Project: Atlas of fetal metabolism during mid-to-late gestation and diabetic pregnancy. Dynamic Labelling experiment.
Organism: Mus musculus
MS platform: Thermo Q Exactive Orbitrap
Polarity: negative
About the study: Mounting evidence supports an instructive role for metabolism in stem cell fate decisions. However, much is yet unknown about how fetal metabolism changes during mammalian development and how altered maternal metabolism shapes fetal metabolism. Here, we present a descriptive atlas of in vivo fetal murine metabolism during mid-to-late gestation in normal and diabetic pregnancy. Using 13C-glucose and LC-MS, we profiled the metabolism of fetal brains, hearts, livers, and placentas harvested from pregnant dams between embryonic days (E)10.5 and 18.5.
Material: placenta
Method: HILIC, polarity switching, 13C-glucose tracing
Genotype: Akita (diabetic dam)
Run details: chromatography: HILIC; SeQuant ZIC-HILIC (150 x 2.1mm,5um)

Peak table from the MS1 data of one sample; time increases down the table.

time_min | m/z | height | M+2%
10.79 | 370.870 | 1.9e4 | -
10.79 | 194.913 | 1.6e4 | -
10.79 | 198.999 | 1.3e4 | -
10.79 | 161.082 | 1.1e4 | -
10.79 | 203.092 | 9.1e3 | -
10.84 | 240.870 | 7.1e4 | -
10.84 | 237.870 | 5.1e4 | -
10.84 | 234.871 | 4.7e4 | -
10.84 | 238.869 | 4.5e4 | -
10.84 | 239.870 | 2.9e4 | -
10.84 | 242.872 | 2.5e4 | -
10.84 | 194.913 | 2.2e4 | -
10.84 | 236.869 | 2.2e4 | -
10.84 | 194.895 | 1.8e4 | -
10.84 | 135.028 | 9.9e3 | -
10.84 | 140.985 | 9.7e3 | -
10.90 | 264.951 | 2.3e4 | -
10.90 | 94.976 | 2.0e4 | -
10.90 | 282.910 | 1.4e4 | -
10.90 | 346.054 | 9.5e3 | -
10.95 | 135.066 | 1.0e4 | -
10.95 | 271.227 | 8.9e3 | -
11.01 | 368.998 | 4.9e4 | -
11.01 | 141.054 | 1.1e4 | -
11.01 | 239.059 | 1.0e4 | -
11.07 | 201.134 | 1.8e5 | -
11.07 | 223.116 | 1.7e4 | -
11.07 | 120.019 | 1.1e4 | -
11.07 | 142.040 | 9.7e3 | -
11.07 | 313.930 | 9.2e3 | -
11.12 | 462.065 | 1.2e5 | -
11.12 | 400.867 | 4.7e4 | -
11.12 | 416.841 | 2.2e4 | -
11.12 | 94.982 | 1.4e4 | -
11.18 | 277.924 | 6.2e4 | -
11.18 | 440.858 | 1.5e4 | -
11.18 | 322.884 | 1.1e4 | -
11.18 | 482.825 | 8.4e3 | -
11.24 | 818.260 | 1.6e4 | -
11.24 | 145.982 | 1.2e4 | -
11.30 | 204.912 | 8.6e4 | -
11.30 | 350.869 | 3.7e4 | -
11.30 | 161.092 | 2.0e4 | -
11.30 | 899.285 | 1.5e4 | -
11.30 | 205.159 | 1.2e4 | -
11.30 | 422.842 | 1.1e4 | -
11.30 | 526.817 | 1.0e4 | -
11.35 | 521.981 | 2.2e5 | -
11.35 | 114.933 | 1.4e5 | -
11.35 | 196.902 | 1.3e5 | -
11.35 | 273.882 | 1.2e5 | -
11.35 | 579.025 | 9.5e4 | -
11.35 | 176.894 | 7.0e4 | -
11.35 | 189.123 | 5.5e4 | -
11.35 | 99.924 | 5.4e4 | -
11.35 | 442.015 | 3.4e4 | -
11.35 | 194.914 | 3.0e4 | -
11.35 | 178.902 | 2.0e4 | -
11.35 | 116.932 | 1.9e4 | -
11.35 | 565.945 | 1.6e4 | -
11.35 | 116.932 | 1.2e4 | -
11.35 | 177.894 | 1.1e4 | -
11.35 | 316.890 | 1.0e4 | -
11.35 | 116.919 | 1.0e4 | -
11.35 | 215.055 | 9.3e3 | -
11.35 | 156.920 | 9.3e3 | -
11.35 | 193.910 | 8.9e3 | -
11.41 | 192.910 | 1.7e5 | -
11.41 | 350.859 | 7.4e4 | -
11.41 | 118.925 | 7.0e4 | -
11.41 | 274.880 | 5.9e4 | -
11.41 | 270.888 | 3.3e4 | -
11.41 | 171.073 | 1.7e4 | -
11.41 | 189.040 | 1.7e4 | -
11.41 | 138.909 | 1.3e4 | -
11.41 | 359.869 | 1.2e4 | -
11.41 | 369.887 | 1.0e4 | -
11.41 | 151.061 | 8.5e3 | -
11.47 | 321.010 | 1.7e4 | -
11.47 | 155.045 | 1.0e4 | -
11.52 | 259.022 | 3.5e4 | -
11.52 | 136.942 | 3.2e4 | -
11.52 | 237.098 | 2.1e4 | -
11.52 | 253.085 | 1.1e4 | -
11.52 | 461.158 | 9.4e3 | -
11.52 | 172.964 | 8.9e3 | -
11.58 | 208.933 | 6.7e4 | -
11.58 | 210.930 | 2.7e4 | -
11.58 | 319.898 | 1.8e4 | -
11.58 | 209.089 | 1.2e4 | -
11.58 | 172.949 | 1.0e4 | -
11.58 | 136.990 | 8.5e3 | -
11.63 | 286.911 | 4.3e4 | -
11.63 | 380.861 | 2.7e4 | -
11.63 | 327.984 | 1.0e4 | -
11.69 | 298.912 | 4.7e4 | -
11.69 | 171.959 | 3.9e4 | -
11.69 | 290.028 | 1.9e4 | -
11.69 | 125.059 | 1.2e4 | -
11.69 | 200.056 | 1.1e4 | -
11.69 | 246.897 | 1.1e4 | -
11.69 | 117.065 | 1.1e4 | -
11.69 | 135.030 | 1.0e4 | -
11.69 | 159.030 | 9.7e3 | -
11.69 | 177.040 | 9.1e3 | -
11.69 | 382.850 | 9.0e3 | -
11.74 | 320.894 | 6.9e4 | -
11.74 | 420.854 | 3.3e4 | -
11.74 | 359.890 | 1.3e4 | -
11.74 | 286.889 | 1.2e4 | -
11.74 | 281.902 | 1.1e4 | -
11.74 | 246.056 | 1.1e4 | -
11.74 | 126.029 | 9.8e3 | -
11.74 | 442.833 | 9.8e3 | -
11.80 | 134.893 | 6.8e4 | -
11.80 | 128.070 | 5.8e4 | -
11.80 | 187.144 | 4.5e4 | -
11.80 | 288.908 | 1.8e4 | -
11.80 | 398.871 | 1.5e4 | -
11.80 | 110.938 | 1.4e4 | -
11.80 | 138.909 | 1.1e4 | -
11.80 | 168.081 | 9.9e3 | -
11.80 | 158.035 | 8.9e3 | -
11.85 | 276.931 | 2.9e4 | -
11.85 | 136.890 | 2.2e4 | -
11.85 | 253.905 | 1.5e4 | -
11.85 | 368.882 | 1.0e4 | -
11.85 | 167.943 | 1.0e4 | -
11.85 | 168.057 | 9.3e3 | -
11.85 | 280.881 | 9.1e3 | -
11.85 | 90.008 | 8.1e3 | -
11.91 | 194.939 | 5.4e4 | -
11.91 | 94.982 | 2.2e4 | -
11.91 | 116.932 | 1.5e4 | -
11.91 | 232.975 | 1.4e4 | -
11.91 | 316.880 | 1.2e4 | -
11.91 | 142.086 | 1.0e4 | -
11.91 | 239.059 | 1.0e4 | -
11.96 | 220.935 | 5.0e4 | -
11.96 | 360.887 | 3.1e4 | -
11.96 | 343.895 | 2.6e4 | -
11.96 | 293.898 | 2.2e4 | -
11.96 | 483.945 | 1.5e4 | -
11.96 | 122.031 | 1.0e4 | -
11.96 | 244.874 | 9.2e3 | -
12.02 | 334.895 | 9.9e4 | -
12.02 | 258.920 | 8.0e4 | -
12.02 | 237.931 | 3.8e4 | -
12.02 | 460.846 | 2.2e4 | -
12.02 | 264.160 | 1.0e4 | -
12.08 | 426.858 | 1.3e4 | -
12.08 | 438.864 | 1.3e4 | -
12.08 | 523.937 | 9.3e3 | -
12.13 | 485.197 | 1.7e5 | -
12.13 | 280.902 | 5.6e4 | -
12.13 | 507.179 | 2.4e4 | -
12.13 | 279.906 | 1.8e4 | -
12.13 | 234.932 | 1.7e4 | -
12.13 | 274.924 | 1.2e4 | -
12.13 | 216.921 | 9.5e3 | -
12.13 | 140.985 | 9.4e3 | -
12.19 | 367.108 | 2.9e4 | -
12.19 | 473.072 | 1.8e4 | -
12.19 | 520.810 | 1.5e4 | -
12.19 | 542.791 | 1.5e4 | -
12.19 | 176.928 | 1.4e4 | -
12.19 | 131.070 | 1.3e4 | -
12.19 | 315.884 | 1.2e4 | -
12.25 | 345.127 | 6.2e4 | -
12.25 | 268.924 | 4.9e4 | -
12.25 | 187.119 | 2.2e4 | -
12.25 | 297.916 | 1.3e4 | -
12.25 | 156.102 | 1.3e4 | -
12.25 | 321.894 | 1.3e4 | -
12.25 | 407.101 | 1.2e4 | -
12.25 | 217.072 | 1.1e4 | -
12.25 | 200.172 | 1.0e4 | -
12.25 | 248.079 | 9.7e3 | -
12.25 | 262.144 | 9.4e3 | -
12.25 | 83.012 | 7.5e3 | -
12.30 | 159.112 | 1.9e5 | -
12.30 | 144.974 | 2.7e4 | -
12.30 | 385.860 | 1.2e4 | -
12.35 | 312.913 | 4.2e4 | -
12.35 | 417.974 | 2.8e4 | -
12.35 | 256.914 | 1.1e4 | -
12.41 | 377.981 | 3.8e4 | -
12.41 | 156.954 | 3.6e4 | -
12.41 | 276.900 | 1.2e4 | -
12.41 | 123.044 | 1.1e4 | -
12.47 | 188.938 | 1.5e5 | -
12.47 | 294.903 | 9.8e4 | -
12.47 | 206.949 | 6.2e4 | -
12.47 | 94.983 | 2.0e4 | -
12.47 | 166.956 | 1.6e4 | -
12.47 | 219.939 | 1.5e4 | -
12.47 | 393.955 | 1.3e4 | -
12.47 | 330.921 | 1.1e4 | -
12.47 | 313.930 | 1.0e4 | -
12.52 | 310.877 | 5.8e4 | -
12.52 | 476.818 | 2.0e4 | -
12.52 | 96.987 | 1.4e4 | -
12.52 | 262.918 | 1.2e4 | -
12.52 | 153.091 | 9.8e3 | -
12.52 | 172.928 | 9.7e3 | -
12.52 | 222.926 | 9.0e3 | -
12.58 | 244.905 | 8.7e4 | -
12.58 | 124.006 | 8.1e4 | -
12.58 | 178.933 | 2.3e4 | -
12.58 | 293.890 | 1.6e4 | -
12.58 | 166.046 | 1.1e4 | -
12.58 | 109.028 | 1.1e4 | -
12.58 | 482.825 | 1.1e4 | -
12.58 | 294.888 | 1.1e4 | -
12.58 | 392.833 | 1.0e4 | -
12.63 | 342.043 | 1.3e5 | -
12.63 | 240.050 | 1.2e5 | -
12.63 | 292.891 | 6.8e4 | -
12.63 | 146.044 | 2.4e4 | -
12.63 | 154.050 | 1.0e4 | -
12.63 | 271.227 | 8.6e3 | -
12.69 | 358.879 | 2.7e4 | -
12.69 | 286.924 | 1.6e4 | -
12.69 | 272.018 | 1.5e4 | -
12.69 | 120.995 | 1.4e4 | -
12.69 | 329.895 | 1.3e4 | -
12.69 | 359.869 | 1.1e4 | -
12.74 | 312.010 | 4.7e4 | -
12.74 | 332.895 | 1.3e4 | -
12.80 | 159.030 | 1.1e4 | -
12.80 | 87.055 | 1.1e4 | -
12.86 | 502.982 | 2.3e4 | -
12.86 | 172.949 | 1.4e4 | -
12.91 | 397.018 | 7.8e4 | -
12.91 | 462.990 | 4.8e4 | -
12.91 | 565.105 | 3.1e4 | -
12.91 | 340.046 | 1.8e4 | -
12.91 | 225.082 | 1.8e4 | -
12.91 | 165.063 | 1.5e4 | -
12.91 | 588.940 | 1.3e4 | -
12.91 | 604.912 | 1.3e4 | -
12.91 | 260.128 | 1.3e4 | -
12.91 | 466.999 | 1.2e4 | -
12.91 | 242.103 | 1.1e4 | -
12.91 | 139.039 | 9.7e3 | -
12.91 | 197.081 | 8.4e3 | -
12.96 | 291.054 | 1.8e5 | -
12.96 | 357.025 | 1.7e5 | -
12.96 | 115.919 | 1.1e5 | -
12.96 | 459.141 | 8.1e4 | -
12.96 | 300.054 | 7.0e4 | -
12.96 | 265.056 | 6.9e4 | -
12.96 | 419.148 | 6.5e4 | -
12.96 | 251.062 | 6.3e4 | -
12.96 | 146.094 | 6.3e4 | -
12.96 | 353.177 | 5.8e4 | -
12.96 | 525.112 | 5.4e4 | -
12.96 | 223.087 | 5.2e4 | -
12.96 | 372.999 | 4.8e4 | -
12.96 | 181.058 | 4.8e4 | -
12.96 | 230.075 | 4.4e4 | -
12.96 | 269.072 | 4.0e4 | -
12.96 | 307.028 | 3.9e4 | -
12.96 | 488.981 | 3.5e4 | -
12.96 | 141.066 | 3.4e4 | -
12.96 | 448.989 | 3.4e4 | -
12.96 | 287.038 | 3.4e4 | -
12.96 | 334.141 | 3.3e4 | -
12.96 | 374.133 | 3.1e4 | -
12.96 | 327.030 | 3.0e4 | -
12.96 | 199.068 | 2.9e4 | -
12.96 | 329.159 | 2.8e4 | -
12.96 | 406.018 | 2.6e4 | -
12.96 | 321.058 | 2.6e4 | -
12.96 | 457.018 | 2.5e4 | -
12.96 | 412.992 | 2.5e4 | -
12.96 | 482.972 | 2.3e4 | -
12.96 | 427.007 | 2.2e4 | -
12.96 | 267.036 | 2.2e4 | -
12.96 | 205.076 | 2.2e4 | -
12.96 | 263.080 | 2.2e4 | -
12.96 | 433.143 | 2.2e4 | -
12.96 | 236.104 | 2.1e4 | -
12.96 | 480.097 | 2.1e4 | -
12.96 | 631.077 | 2.1e4 | -
12.96 | 455.126 | 2.0e4 | -
12.96 | 475.115 | 1.9e4 | -
12.96 | 379.041 | 1.7e4 | -
12.96 | 408.996 | 1.7e4 | -
12.96 | 389.022 | 1.6e4 | -
12.96 | 479.000 | 1.3e4 | -
12.96 | 235.180 | 1.3e4 | -
12.96 | 363.026 | 1.2e4 | -
12.96 | 510.962 | 1.2e4 | -
12.96 | 343.062 | 1.1e4 | -
12.96 | 546.068 | 1.0e4 | -
12.96 | 135.030 | 1.0e4 | -
12.96 | 180.076 | 9.0e3 | -
13.02 | 203.056 | 1.3e5 | -
13.02 | 145.103 | 5.8e4 | -
13.02 | 143.081 | 4.8e4 | -
13.02 | 356.185 | 4.1e4 | -
13.02 | 205.053 | 4.1e4 | -
13.02 | 337.185 | 3.6e4 | -
13.02 | 440.104 | 2.5e4 | -
13.02 | 301.064 | 1.9e4 | -
13.02 | 504.954 | 1.9e4 | -
13.02 | 379.029 | 1.9e4 | -
13.02 | 294.178 | 1.8e4 | -
13.02 | 541.086 | 1.7e4 | -
13.02 | 582.930 | 1.6e4 | -
13.02 | 560.948 | 1.5e4 | -
13.02 | 116.919 | 1.5e4 | -
13.02 | 381.202 | 1.4e4 | -
13.02 | 281.150 | 1.3e4 | -
13.02 | 172.964 | 1.2e4 | -
13.02 | 255.039 | 1.2e4 | -
13.02 | 386.181 | 1.2e4 | -
13.02 | 241.084 | 1.1e4 | -
13.02 | 117.065 | 9.5e3 | -
13.02 | 132.029 | 9.2e3 | -
13.02 | 221.117 | 9.2e3 | -
13.07 | 478.963 | 1.6e4 | -
13.07 | 263.067 | 1.3e4 | -
13.07 | 99.007 | 1.1e4 | -
13.12 | 194.090 | 7.4e4 | -
13.12 | 229.079 | 5.4e4 | -
13.12 | 210.085 | 4.6e4 | -
13.12 | 126.055 | 4.3e4 | -
13.18 | 234.920 | 4.3e4 | -
13.18 | 156.950 | 2.1e4 | -
13.18 | 178.061 | 2.0e4 | -
13.18 | 97.028 | 1.2e4 | -
13.18 | 142.086 | 1.1e4 | -
13.23 | 233.923 | 7.1e4 | -
13.23 | 288.908 | 1.8e4 | -
13.23 | 198.935 | 1.2e4 | -
13.23 | 158.071 | 1.1e4 | -
13.23 | 256.914 | 1.0e4 | -
13.29 | 162.959 | 2.0e5 | -
13.29 | 210.930 | 3.0e4 | -
13.29 | 332.895 | 1.3e4 | -
13.29 | 172.951 | 1.3e4 | -
13.29 | 264.907 | 1.3e4 | -
13.29 | 343.895 | 1.0e4 | -
13.35 | 208.933 | 6.6e4 | -
13.35 | 286.911 | 4.1e4 | -
13.35 | 257.924 | 2.1e4 | -
13.35 | 460.845 | 1.5e4 | -
13.35 | 272.018 | 1.1e4 | -
13.40 | 416.841 | 1.4e4 | -
13.40 | 321.894 | 1.0e4 | -
13.45 | 134.893 | 1.8e4 | -
13.51 | 173.956 | 1.8e5 | -
13.51 | 155.945 | 1.4e5 | -
13.51 | 174.953 | 1.2e5 | -
13.51 | 341.190 | 9.6e4 | -
13.51 | 231.062 | 6.7e4 | -
13.51 | 447.006 | 2.2e4 | -
13.51 | 233.059 | 2.1e4 | -
13.51 | 238.091 | 2.0e4 | -
13.51 | 136.935 | 1.9e4 | -
13.51 | 476.994 | 1.3e4 | -
13.51 | 204.088 | 1.2e4 | -
13.51 | 246.056 | 1.2e4 | -
13.51 | 125.096 | 1.2e4 | -
13.51 | 172.991 | 1.2e4 | -
13.51 | 147.055 | 1.0e4 | -
13.51 | 125.023 | 9.0e3 | -
13.56 | 391.179 | 9.8e4 | -
13.56 | 156.943 | 8.8e4 | -
13.56 | 341.042 | 6.8e4 | -
13.56 | 407.013 | 5.6e4 | -
13.56 | 413.160 | 4.5e4 | -
13.56 | 279.068 | 4.2e4 | -
13.56 | 211.059 | 3.9e4 | -
13.56 | 293.062 | 3.7e4 | -
13.56 | 385.031 | 3.1e4 | -
13.56 | 497.143 | 2.6e4 | -
13.56 | 485.024 | 2.6e4 | -
13.56 | 194.033 | 2.5e4 | -
13.56 | 251.052 | 2.4e4 | -
13.56 | 315.044 | 2.2e4 | -
13.56 | 251.093 | 2.0e4 | -
13.56 | 384.129 | 2.0e4 | -
13.56 | 365.191 | 1.7e4 | -
13.56 | 258.081 | 1.5e4 | -
13.56 | 343.062 | 1.5e4 | -
13.56 | 200.093 | 1.3e4 | -
13.56 | 281.248 | 1.3e4 | -
13.56 | 149.059 | 1.2e4 | -
13.56 | 417.178 | 1.1e4 | -
13.56 | 239.059 | 1.1e4 | -
13.56 | 126.018 | 9.3e3 | -
13.62 | 301.050 | 1.9e5 | -
13.62 | 174.100 | 8.3e4 | -
13.62 | 384.191 | 4.4e4 | -
13.62 | 317.023 | 4.2e4 | -
13.62 | 284.071 | 3.7e4 | -
13.62 | 173.097 | 3.4e4 | -
